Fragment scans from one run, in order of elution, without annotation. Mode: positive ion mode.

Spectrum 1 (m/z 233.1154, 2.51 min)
107.0505	12
115.0532	40
116.9649	8
130.0653	8
141.0656	9
144.0555	16
145.0626	14
150.1254	13
158.0743	12
171.0492	8
173.0576	100
174.0600	11
179.1031	8
192.0450	12
193.0583	8
196.1326	17
197.0934	13
203.0682	14
214.1431	24
215.1042	12
217.1402	8
233.1173	21

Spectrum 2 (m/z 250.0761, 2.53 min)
98.9719	9
105.0665	8
107.0468	16
110.9716	7
116.0636	5
144.9816	4
145.1061	6
165.0921	5
170.9954	5
173.1349	7
184.0517	8
188.0892	5
190.9878	5
191.0592	4
193.0604	20
200.0612	4
217.1436	5
219.0123	11
235.1275	7
239.0795	5
241.0744	5
250.0750	100

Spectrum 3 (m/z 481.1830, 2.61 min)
94.0419	11
122.0340	13
137.0576	100
138.0647	20
179.0726	10
194.0734	15
221.0580	10
222.0645	10
228.0733	10
237.0856	17
265.0850	19
267.1512	11
271.0936	13
283.0960	12
285.1101	15
297.1088	14
309.1083	20
315.1212	100
316.1234	13
433.1634	15
451.1819	12
463.1602	11

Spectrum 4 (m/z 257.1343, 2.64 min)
90.9477	9
125.0915	10
133.0802	9
139.1149	10
154.0632	10
163.0733	11
167.0984	8
180.0675	12
191.1335	9
193.1093	11
197.0190	9
199.0995	10
205.1197	14
207.1419	10
211.1066	9
221.1163	10
222.1523	8
226.1049	8
238.1169	9
242.0725	11
255.1202	9
257.1333	100

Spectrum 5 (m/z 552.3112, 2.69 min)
110.0705	31
123.0432	13
146.0537	10
151.0334	17
153.0537	12
155.0742	9
156.0741	29
181.0500	58
192.0788	9
199.0503	11
213.0756	13
219.0984	13
227.1329	8
239.1244	11
251.0412	8
262.1007	9
337.1076	16
343.0979	15
365.1423	18
549.1590	14
550.1714	23
552.3136	100

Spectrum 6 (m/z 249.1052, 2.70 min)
99.0478	41
115.0515	57
129.0686	92
141.0672	51
143.0889	47
144.0558	75
145.0655	100
145.1014	45
163.1463	49
167.0728	43
167.1043	61
171.0433	96
173.0519	43
186.0661	43
187.0720	80
193.0835	47
202.0375	57
204.0800	75
215.0682	43
219.0945	71
231.1396	47
247.0909	51

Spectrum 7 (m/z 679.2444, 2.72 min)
125.0583	4
134.0338	4
193.0735	4
209.0722	4
219.1018	4
237.0598	4
239.0722	4
321.1307	6
326.1775	5
337.1025	61
338.1039	12
340.2178	4
365.0921	4
365.1347	100
366.1379	21
367.1317	6
378.1134	4
400.0928	4
586.2283	4
591.1583	4
595.5800	4
629.8835	4

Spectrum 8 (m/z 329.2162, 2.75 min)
105.0318	4
109.1001	2
115.0569	2
137.0938	2
149.0584	11
149.0978	1
155.1065	3
156.1065	2
158.0915	2
175.1169	8
181.0659	2
237.0848	2
251.1765	3
252.1479	1
267.2224	3
269.1878	2
294.1802	4
311.2032	4
312.1914	3
327.0736	1
327.2075	3
329.2162	100

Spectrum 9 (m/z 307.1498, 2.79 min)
105.0298	7
105.0665	7
131.0853	8
149.0943	7
167.0681	8
168.9900	9
179.1268	7
201.1091	12
205.0752	8
212.1071	8
219.0986	8
228.0821	9
253.1450	9
262.1422	7
263.0410	7
265.0829	7
277.0659	8
278.0630	8
282.0656	8
284.0190	8
290.0685	9
307.1493	100

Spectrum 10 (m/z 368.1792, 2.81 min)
105.0691	4
107.0875	3
120.0536	9
121.0623	5
136.0477	9
143.0298	3
148.0501	16
149.0566	12
151.1379	3
175.0746	3
176.0804	6
177.1287	3
185.0637	4
218.1267	22
236.1369	100
237.1407	15
282.9912	3
339.1106	3
341.0648	3
365.1368	5
366.1389	27
366.1991	3

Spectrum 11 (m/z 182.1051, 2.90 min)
107.0695	12
126.0416	2
129.0211	3
149.0494	3
154.0749	7
163.1319	100
164.1346	8
182.1049	95

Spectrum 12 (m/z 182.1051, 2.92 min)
107.0685	12
108.0707	2
113.0246	2
129.0194	3
149.0482	2
154.0728	5
163.1319	100
164.1344	10
182.1046	50

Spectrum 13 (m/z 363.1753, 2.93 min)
94.0548	6
98.9754	9
103.0503	11
122.0356	23
128.0632	10
131.0505	9
133.0646	8
136.0529	6
137.0579	100
147.0804	13
151.0758	9
159.0758	6
163.0729	31
164.0766	14
165.0752	6
209.0423	6
237.0994	7
263.1079	7
282.0873	16
291.0995	8
295.1303	17
327.1582	10

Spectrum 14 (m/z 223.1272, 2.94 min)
100.9164	4
117.0337	4
133.0618	4
142.0615	4
149.0929	6
153.0186	4
160.0687	4
161.1007	4
163.0268	4
163.1311	27
164.0769	4
164.1351	4
167.0366	4
203.1115	4
207.0645	6
207.1402	6
214.1201	25
215.0213	5
215.1255	10
216.1160	5
219.0192	4
223.1279	100

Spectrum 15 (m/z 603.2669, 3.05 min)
153.0202	2
171.0340	3
181.0456	4
191.0363	2
193.0846	3
208.0670	3
209.0475	17
210.0501	5
227.0585	34
228.0612	3
245.0691	49
246.0733	8
263.0783	16
265.1076	3
265.1404	5
365.1371	9
415.1620	100
416.1637	23
417.1695	4
433.1672	4
434.1763	2
597.1134	2

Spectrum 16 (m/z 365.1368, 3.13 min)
106.0347	4
129.0538	2
157.0910	3
167.0728	4
181.0826	2
185.1180	4
193.0595	2
203.1296	2
207.0531	2
207.8090	3
221.1044	2
233.0786	2
243.0962	3
259.1380	4
273.1715	2
278.2554	3
285.0856	3
300.0576	2
303.1028	2
353.7080	3
363.1737	4
365.1347	100

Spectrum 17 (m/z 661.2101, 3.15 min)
137.0563	14
151.0381	14
177.0532	32
181.0486	100
182.0535	22
199.0552	22
295.0854	8
301.1074	12
315.1868	8
319.1151	35
319.1479	9
320.1177	8
323.1797	9
325.0949	15
335.1841	9
337.0986	10
343.1057	15
347.1490	9
349.1693	8
365.1354	19
366.1346	9
403.1390	8

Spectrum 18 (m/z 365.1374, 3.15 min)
105.0298	2
106.0593	2
123.0444	3
128.0506	2
151.0501	2
159.1184	3
165.0537	2
181.0692	3
190.0985	3
205.0781	2
219.1340	2
227.1494	3
243.0985	6
245.0442	3
248.1396	9
249.1859	2
309.2044	2
313.1077	3
328.0930	2
355.1115	3
363.1735	6
365.1345	100

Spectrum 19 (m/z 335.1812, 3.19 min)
106.0326	20
117.0616	12
137.0077	10
149.0560	19
149.1331	9
150.0645	11
153.0628	11
158.0393	10
165.0946	10
173.1296	11
181.0425	9
191.0646	9
205.1322	9
209.1122	10
237.0809	11
258.1058	12
264.1677	10
297.1569	9
316.1440	13
317.2196	14
333.1607	18
335.1806	100

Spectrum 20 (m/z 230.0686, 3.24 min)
105.0326	29
106.0360	4
149.0589	100
150.0618	18
160.9908	4
178.9989	5
197.0098	7
198.0181	3
207.0541	5
211.0950	37
212.0999	10
213.1039	3
215.0228	5
230.0682	53

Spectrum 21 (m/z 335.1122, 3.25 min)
105.0335	41
106.0338	23
127.1075	21
131.0672	21
145.0821	22
150.0631	62
157.1258	22
160.9904	40
163.0243	25
170.0799	24
197.0914	23
205.1194	22
230.0662	100
231.0697	26
244.0809	23
267.0534	39
283.0281	25
284.8573	25
308.1041	23
313.0514	28
327.0789	30
333.1577	36

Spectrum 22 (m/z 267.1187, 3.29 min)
97.1004	10
99.0397	9
109.1029	9
123.0232	10
128.0619	9
133.1034	10
135.1130	9
143.9635	9
145.0621	10
147.1247	10
165.0877	13
184.0699	10
191.1077	14
197.1193	12
207.1188	11
208.0842	9
231.1467	10
236.1146	10
249.1035	24
249.1519	14
265.1422	38
267.1196	100

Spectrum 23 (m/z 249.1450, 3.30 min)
108.0877	22
109.0925	22
110.9715	22
131.0444	22
131.0876	23
132.9563	26
147.1127	22
153.0759	25
163.0573	24
174.0674	23
189.0528	24
191.0234	23
194.0663	23
195.0730	28
216.0984	30
224.0080	24
228.0672	33
233.1150	24
239.0534	26
247.0794	45
247.1185	29
249.1464	100

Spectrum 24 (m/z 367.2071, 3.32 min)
92.0278	3
103.0667	3
137.0566	3
143.0609	3
167.0715	7
201.0814	5
208.1216	3
211.1412	3
222.1255	4
243.0987	4
251.1231	27
252.1302	3
265.1415	4
291.1545	3
293.1288	4
294.0269	3
309.1667	8
332.1866	3
341.1431	4
365.1335	100
365.1894	15
367.2094	40

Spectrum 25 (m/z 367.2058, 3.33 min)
121.0606	3
125.0946	3
132.0592	3
138.0990	3
140.1133	3
202.0600	3
225.1089	3
243.1062	3
250.1221	3
251.1236	32
252.1255	5
253.1434	3
265.1368	6
276.1667	3
291.1501	4
293.1326	7
309.1660	16
314.1218	3
349.1925	5
365.1349	100
365.1917	16
367.2044	43

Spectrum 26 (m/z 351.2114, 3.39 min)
129.0673	3
138.9859	4
153.0530	4
181.1281	4
186.1175	4
214.0982	4
218.0699	4
235.0887	12
242.1064	4
253.1528	3
265.0862	3
272.1046	3
277.0993	4
288.0541	4
289.1275	13
293.1319	7
307.1395	6
333.1621	5
349.1164	3
349.1602	6
349.1978	9
351.2113	100

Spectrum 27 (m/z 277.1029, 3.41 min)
107.0830	4
109.0643	6
113.1012	3
122.0659	4
128.0597	6
133.1021	4
134.0659	4
135.1154	6
143.0871	4
149.0211	5
197.0636	4
198.1088	4
209.1180	4
212.0866	4
222.1877	4
232.1656	4
250.0592	4
255.0227	4
257.0683	4
262.1403	7
275.2012	4
277.1032	100

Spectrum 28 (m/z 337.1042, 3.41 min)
97.0613	3
118.9796	4
121.0969	3
122.0395	4
125.0893	4
157.0960	3
173.0983	3
184.1104	4
198.0332	3
234.0778	4
235.1320	4
247.1314	3
257.2532	3
260.1664	4
267.1068	4
294.1395	4
315.0669	4
317.0993	3
321.1125	3
335.1417	5
335.1829	31
337.1040	100

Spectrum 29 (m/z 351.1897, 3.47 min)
109.0614	21
127.0350	25
128.0754	20
139.0381	54
154.1230	20
161.0932	20
170.0513	40
171.0694	23
172.0744	23
181.1297	49
184.0888	21
197.0803	23
205.1123	22
233.0422	20
235.0984	19
251.1177	23
267.0705	19
299.2213	22
315.1855	33
335.1828	36
349.1589	96
349.1948	100

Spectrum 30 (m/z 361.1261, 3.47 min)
97.9742	5
105.0327	21
106.0412	6
119.0512	5
123.0497	5
155.1137	5
163.0732	100
164.0777	16
167.0692	5
188.0809	5
223.1489	5
233.1530	5
247.1657	7
278.0929	5
281.0882	5
282.0857	5
285.1989	5
301.1078	8
305.0859	5
324.1945	5
338.1303	5
343.0985	5

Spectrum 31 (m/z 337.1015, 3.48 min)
105.0717	2
123.0417	2
135.0368	2
171.0354	2
180.1075	2
186.0823	2
201.0890	2
231.1643	2
247.0782	4
253.1118	2
257.1512	2
277.1919	3
285.1763	2
297.0484	2
303.0856	2
303.1576	2
317.1726	2
321.1767	2
321.2075	3
326.1484	2
335.1797	15
337.1025	100

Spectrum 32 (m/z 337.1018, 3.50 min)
109.0614	3
123.1159	2
125.1360	3
129.0696	3
131.0490	3
149.1332	3
152.0806	3
162.0814	3
189.0885	3
192.9795	3
215.0564	3
222.0752	3
231.1159	3
233.0422	3
234.0571	3
245.0573	3
249.1483	3
289.1856	3
293.0935	4
335.1390	4
335.1813	20
337.1026	100

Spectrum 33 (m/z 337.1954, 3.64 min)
109.0676	12
149.0555	13
151.0647	11
167.0058	11
188.9244	12
191.0730	11
191.1423	10
198.0556	13
199.1483	11
218.1198	10
223.0936	10
227.0745	10
252.0943	12
265.1362	18
275.1269	12
285.1527	12
287.0764	11
291.1227	11
302.1759	12
335.1772	22
335.2183	19
337.1969	100

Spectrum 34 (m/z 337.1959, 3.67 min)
99.0437	6
123.0806	5
132.0546	7
145.0965	7
157.1059	6
169.0469	7
169.0986	6
179.0843	6
199.1483	5
200.0331	6
231.0464	6
233.0684	6
236.1299	8
259.1700	6
275.1347	6
277.1389	6
291.1566	6
307.0965	9
335.1463	10
335.1812	25
335.2114	20
337.1973	100

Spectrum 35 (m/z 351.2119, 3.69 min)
97.0652	2
109.1009	2
123.0475	2
137.0194	2
156.1728	2
181.0960	2
197.0134	2
215.1409	2
229.0716	2
254.0616	2
263.0917	3
265.1339	2
266.0946	2
267.0556	2
317.2185	3
333.1710	2
333.1977	3
335.2156	3
349.1599	4
349.1965	14
349.2353	3
351.2123	100

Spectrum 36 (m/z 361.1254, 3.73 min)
105.0318	59
132.0181	11
153.0890	8
163.0745	100
164.0784	35
177.1262	10
179.0710	10
181.0514	10
197.0496	8
201.0861	8
216.0751	8
253.0432	10
288.0811	8
289.0842	7
308.2403	8
325.1930	9
329.1016	26
330.1031	21
333.1366	10
337.0966	8
343.2312	7
344.2301	7

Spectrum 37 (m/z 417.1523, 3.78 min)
103.0528	8
118.0413	7
119.0513	8
137.0557	7
151.0380	16
163.0705	9
165.0564	13
167.0672	25
168.0696	9
181.0487	36
191.0687	100
205.0836	6
209.1124	7
235.0900	10
245.1362	9
263.0865	8
281.1270	7
299.0847	9
381.2279	6
383.2185	9
385.1332	7
401.2177	13

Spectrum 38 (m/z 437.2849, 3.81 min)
123.0796	7
135.0784	7
137.0939	7
145.0965	7
149.0576	8
151.0819	7
207.0303	8
207.0989	7
209.0819	8
239.0904	9
245.1381	7
247.1595	7
264.1226	7
274.1409	7
281.1350	7
340.1295	8
380.0525	7
385.2249	8
401.2745	8
415.1646	7
435.2258	25
437.2834	100

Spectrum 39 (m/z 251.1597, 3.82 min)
91.0519	7
105.0665	7
119.0794	6
139.0562	7
139.1148	8
151.0623	6
151.1087	7
157.0970	7
161.0906	6
180.0941	6
184.0861	9
189.1267	13
191.1032	7
209.1135	11
222.1373	7
233.1098	13
233.1476	18
240.1213	8
249.1116	10
249.1425	15
249.1756	7
251.1609	100

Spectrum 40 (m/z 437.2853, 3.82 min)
111.0419	7
117.0724	7
122.0790	6
135.0784	6
151.0330	6
151.0989	7
165.0895	6
179.0683	7
211.0689	7
213.1073	12
235.1256	7
244.0965	9
245.1357	6
251.1615	8
335.0555	6
395.7061	6
399.3252	7
419.2776	6
435.1894	8
435.2303	27
435.2667	33
437.2859	100

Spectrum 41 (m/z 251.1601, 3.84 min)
105.0319	5
105.0665	2
123.0431	2
131.0831	2
133.0572	2
151.0672	3
155.0964	2
157.0959	2
175.0709	3
191.1032	5
222.1077	3
230.1045	2
231.1086	3
233.1476	9
234.1590	2
239.1057	3
249.1468	12
251.1596	100

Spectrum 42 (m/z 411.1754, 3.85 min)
105.0312	3
111.0784	2
160.9895	4
179.0007	4
214.0695	3
215.0209	2
217.0822	100
218.0863	15
223.0784	11
224.0800	3
232.0811	3
287.0411	2
305.0575	4
306.0632	2
311.1218	4
351.1385	4
409.2536	3

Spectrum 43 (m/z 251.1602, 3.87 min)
103.0486	5
105.0278	8
109.0580	5
116.0635	6
129.0741	6
135.0807	5
137.1008	7
159.0105	5
167.1112	5
173.0826	5
181.0773	6
201.0889	5
203.0248	5
212.0840	5
216.0195	5
217.1544	5
222.1136	6
231.1098	5
233.1150	5
235.1634	11
249.1413	8
251.1612	100

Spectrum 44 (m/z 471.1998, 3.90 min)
115.0527	3
130.0396	4
147.0425	3
155.0798	3
162.0656	5
168.0919	3
187.0781	3
207.0803	3
213.0871	3
219.0793	3
221.0937	3
233.0750	6
235.0734	5
255.0988	3
261.1104	13
262.1071	4
267.0988	4
309.1475	100
310.1494	23
311.1507	3
469.2146	3
469.2548	3

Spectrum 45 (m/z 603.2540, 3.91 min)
166.0844	4
225.1314	5
245.1414	4
261.1077	18
262.1456	4
291.1579	6
299.2008	4
306.0974	4
307.0931	4
319.1917	4
358.1040	4
365.1342	100
365.1838	4
365.2213	5
366.1355	27
367.1401	6
387.1411	5
397.8924	4
483.2705	4
489.1317	4
495.1124	5
583.2952	4

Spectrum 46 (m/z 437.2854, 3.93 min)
119.0837	3
133.0914	3
179.0789	3
181.1254	3
184.0644	3
197.0774	4
209.0834	3
231.1188	3
233.0862	3
235.1336	4
247.0781	4
253.2191	3
313.1779	3
322.1392	3
349.1348	3
403.2427	3
415.1278	3
420.3820	3
433.0434	3
434.2648	3
435.2657	21
437.2848	100

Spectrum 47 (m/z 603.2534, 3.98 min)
153.0653	4
194.0719	3
234.1361	3
261.1069	22
291.1465	3
343.1870	3
365.1336	100
365.1879	4
365.9951	3
366.0940	4
366.1374	26
367.1434	3
367.2001	3
375.8933	4
385.1217	3
385.1857	3
394.2284	3
406.0157	3
459.1429	4
477.2664	3
507.5765	3
568.3672	3

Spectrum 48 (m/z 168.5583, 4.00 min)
97.0985	11
99.0053	11
99.0430	56
101.0229	51
105.0333	100
105.0706	11
106.0368	11
107.0832	73
109.1029	17
111.0422	52
115.0356	20
117.0647	17
123.1136	18
125.0979	31
127.0694	11
134.0313	11
135.0771	47
139.0351	12
153.0905	38
157.0493	47
157.1508	13
160.9955	12

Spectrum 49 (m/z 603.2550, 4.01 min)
119.0859	3
133.0663	3
149.1355	3
157.1009	3
221.1457	3
229.1162	3
231.1219	3
249.1199	3
259.0951	5
261.1088	36
262.1133	6
263.1120	3
310.1315	3
344.1820	4
354.6920	3
363.1775	7
365.1348	100
366.1375	22
367.1384	6
371.7110	4
375.7120	4
451.1982	3

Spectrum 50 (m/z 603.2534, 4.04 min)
119.0794	3
121.0648	3
129.0718	4
139.0726	3
168.1124	3
197.0217	3
261.1092	24
262.1083	5
286.1776	3
333.8628	3
339.0339	3
365.1342	100
366.1362	28
367.1407	4
367.1834	4
367.2128	3
378.2197	5
399.2298	3
487.2031	3
494.6035	3
567.2585	3
587.2100	4

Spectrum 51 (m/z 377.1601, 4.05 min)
105.0329	5
160.9899	6
173.0469	4
179.0005	8
197.0105	3
197.0810	3
215.0211	3
258.0996	100
259.1033	12
277.0753	8
295.0840	7
313.0938	4

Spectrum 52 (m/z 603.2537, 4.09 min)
137.0519	3
153.1022	4
223.0925	3
239.1672	3
261.1095	28
262.1118	7
270.8434	3
276.1634	3
281.1349	3
291.1580	4
339.1621	3
345.1898	4
351.6656	3
365.1331	100
366.1355	22
367.1412	11
387.1979	3
388.1178	3
440.1432	3
473.1447	3
482.1740	3
504.2807	3

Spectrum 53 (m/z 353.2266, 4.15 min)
105.0727	5
109.1009	6
115.0506	6
117.0682	6
137.0589	5
138.9812	6
151.0784	7
153.0924	7
176.1142	5
197.0831	6
209.1196	10
249.0385	6
254.1218	5
265.1478	7
293.1753	5
302.0965	5
321.2195	5
334.1246	6
337.1915	5
351.1771	8
351.2095	21
353.2305	100

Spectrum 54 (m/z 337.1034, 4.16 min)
103.0547	4
105.0690	5
109.1000	5
117.0725	4
121.0640	4
145.0965	4
147.0838	4
155.1088	5
161.0932	4
189.1240	4
191.1060	4
194.0000	4
217.1549	7
223.1549	4
243.1098	5
245.1491	4
277.1703	4
301.2229	4
310.1072	4
335.1759	8
335.2161	10
337.1040	100

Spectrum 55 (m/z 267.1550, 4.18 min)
95.0524	6
97.0613	6
103.0507	6
105.0645	6
106.0737	6
118.0836	7
141.0916	6
150.1279	7
173.1324	6
175.1473	6
197.0078	6
205.1551	6
207.1390	6
208.1417	6
209.0980	6
221.0602	6
233.0514	6
233.2305	6
239.1181	8
252.2049	6
265.1402	15
267.1549	100

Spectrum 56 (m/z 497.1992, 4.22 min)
95.0833	4
117.0681	5
125.0950	5
127.0771	3
145.0582	3
227.1240	4
259.0922	100
260.0952	26
261.1086	68
262.1115	10
273.1879	5
337.0965	3
340.1770	4
368.1663	4
377.1834	4
442.2962	4
443.2974	4
461.3331	4
477.2419	4
495.1985	4
495.3240	5
497.1981	31

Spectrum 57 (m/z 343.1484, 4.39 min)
105.0317	38
105.0686	5
106.0354	7
157.1184	5
163.0738	100
164.0780	19
167.0984	5
183.0921	5
185.0802	5
185.1288	6
186.0307	5
202.0770	5
210.1255	6
221.1153	5
225.1194	5
249.1797	7
269.1056	5
279.2015	5
293.2158	7
307.2185	5
323.1805	8
341.2598	5

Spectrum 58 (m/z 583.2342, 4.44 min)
95.0475	14
107.0812	13
127.0761	8
128.0664	8
133.0799	8
137.0613	11
139.0750	11
187.1496	9
199.1259	9
204.0829	9
218.0699	10
267.1566	14
328.8794	10
372.2058	9
377.1896	10
430.7547	9
537.2994	9
549.3618	9
580.3536	18
581.3013	12
581.3646	20
583.2361	100

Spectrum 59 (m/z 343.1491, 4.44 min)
97.0652	5
105.0320	60
106.0347	9
119.0859	11
142.0757	5
153.0798	5
160.9948	6
162.0940	10
163.0738	100
164.0766	18
223.1311	6
227.1824	6
233.0362	5
285.1461	5
292.1346	5
301.1487	5
306.1704	5
309.2021	9
323.2271	5
324.2268	5
341.0822	6
341.2506	6

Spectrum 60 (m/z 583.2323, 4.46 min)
115.0868	7
117.0666	7
124.0752	7
133.0596	7
133.0817	13
143.0856	9
161.1189	7
208.0872	7
211.0777	7
267.0926	6
296.2061	8
337.1058	7
349.1920	10
365.1344	8
475.7477	7
482.2718	8
523.2181	10
557.3491	7
580.3560	8
581.2834	15
581.3557	12
583.2328	100

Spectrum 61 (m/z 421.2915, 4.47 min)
109.0656	15
111.0135	10
119.0864	9
149.0580	12
165.0819	9
172.0380	9
188.0919	8
195.0954	9
205.0896	9
259.1413	11
261.1057	9
265.1414	9
267.1491	9
272.1179	9
326.1917	8
327.2122	9
342.1713	8
356.2179	8
371.1902	9
383.1939	8
419.2735	51
421.2911	100

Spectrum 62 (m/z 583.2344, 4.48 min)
108.0939	7
109.0614	8
117.0716	12
121.0641	7
153.1022	7
185.1099	8
221.1399	7
229.1392	7
239.1550	9
261.1021	8
267.1529	9
303.1929	7
326.6837	7
349.1833	10
387.1353	9
398.2374	7
419.1888	7
432.1133	7
524.2122	10
580.3508	13
581.3656	15
583.2343	100

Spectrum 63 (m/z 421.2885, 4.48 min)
143.1099	8
145.1013	7
151.1112	8
177.1172	8
203.0220	8
209.1123	12
261.1294	8
293.1413	7
294.1770	8
296.1342	10
299.1526	8
307.1174	8
337.2061	8
340.2285	7
365.1511	8
388.2510	8
390.1376	10
402.2113	10
403.2621	8
419.2439	21
419.2744	42
421.2886	100

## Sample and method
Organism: Homo sapiens
MS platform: maXis
Preparation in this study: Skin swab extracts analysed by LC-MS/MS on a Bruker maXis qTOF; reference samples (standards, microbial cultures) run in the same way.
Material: skin swab
Data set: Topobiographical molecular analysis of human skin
